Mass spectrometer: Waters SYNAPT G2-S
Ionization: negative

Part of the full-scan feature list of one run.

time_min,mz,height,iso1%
12.73,341.270,6.2e2,-
12.73,534.355,6.1e2,33
12.73,756.553,6.1e2,32
12.73,142.924,5.7e2,-
12.73,381.195,5.6e2,-
12.73,99.926,5.6e2,-
12.73,869.536,5.2e2,-
12.73,715.509,5.0e2,-
12.73,781.554,5.0e2,-
12.73,778.501,4.8e2,-
12.73,773.528,4.4e2,-
12.73,337.203,4.4e2,-
12.73,476.277,4.4e2,-
12.73,526.292,4.3e2,-
12.73,834.528,4.1e2,-
12.73,803.571,4.1e2,-
12.73,884.562,4.0e2,66
12.74,409.204,2.1e3,-
12.74,524.277,1.2e3,-
12.74,465.294,1.2e3,17
12.74,868.521,1.0e3,-
12.74,804.519,9.4e2,36
12.74,777.516,8.2e2,-
12.74,743.484,7.5e2,-
12.74,836.415,6.0e2,-
12.74,843.514,5.9e2,-
12.74,805.516,5.7e2,-
12.74,812.524,5.5e2,53
12.74,942.592,4.2e2,95
12.76,903.575,1.1e3,-
12.76,677.431,5.1e2,-
12.76,794.500,5.0e2,-
12.76,873.573,4.1e2,-
12.79,955.599,6.7e2,-
12.81,335.295,5.1e2,-
12.81,136.893,3.9e2,-
12.84,359.152,1.6e3,-
12.84,427.215,1.1e3,-
12.84,876.567,9.9e2,31
12.84,874.576,8.2e2,-
12.84,793.495,4.9e2,-
12.84,852.577,4.8e2,-
12.84,837.416,3.7e2,-
12.86,850.465,4.5e2,-
12.86,876.443,4.2e2,-
12.86,846.523,3.8e2,-
12.86,934.576,3.7e2,-
12.86,935.576,3.6e2,-
12.87,980.617,5.8e2,-
12.87,896.558,5.2e2,-
12.89,464.291,2.5e3,-
12.89,860.434,1.3e3,-
12.89,854.588,1.3e3,-
12.89,908.561,1.1e3,60
12.89,852.567,6.7e2,-
12.89,585.328,6.5e2,46
12.91,875.580,5.4e2,-
12.91,842.503,4.9e2,-
12.93,936.590,6.4e2,-
12.93,830.509,4.3e2,-
12.93,805.555,3.7e2,-
12.93,844.516,3.6e2,-
12.94,255.233,1.4e3,14
12.94,804.577,5.7e2,-
12.94,758.473,4.0e2,71
12.96,804.564,9.1e2,-
12.96,663.443,8.5e2,-
12.96,607.290,6.4e2,-
12.96,878.545,3.6e2,-
12.98,309.173,5.1e2,-
12.98,744.539,4.3e2,-
12.99,776.523,2.6e3,50
12.99,855.588,7.3e2,-
12.99,876.444,4.5e2,74
12.99,793.500,4.1e2,-
12.99,932.614,4.0e2,-
13.02,890.452,2.4e3,-
13.02,884.569,4.5e2,-
13.02,777.550,3.6e2,-
13.04,905.591,1.0e3,48
13.06,778.533,7.8e2,-
13.06,851.552,6.7e2,-
13.09,736.494,7.6e2,-
13.09,816.551,6.3e2,-
13.13,777.542,4.8e2,-
13.16,744.549,4.8e2,-
13.24,850.544,6.4e2,-
13.24,776.559,5.2e2,-
13.24,716.512,3.8e2,-
13.26,605.376,4.3e2,-
13.31,149.995,5.5e2,-
13.33,135.971,2.5e3,-
13.36,97.934,7.4e2,-
13.39,662.440,3.9e3,-
13.39,168.990,3.6e3,-
13.39,904.587,3.1e3,45
13.39,950.571,2.4e3,55
13.39,847.576,1.9e3,-
13.39,509.217,1.2e3,-
13.39,874.574,1.2e3,-
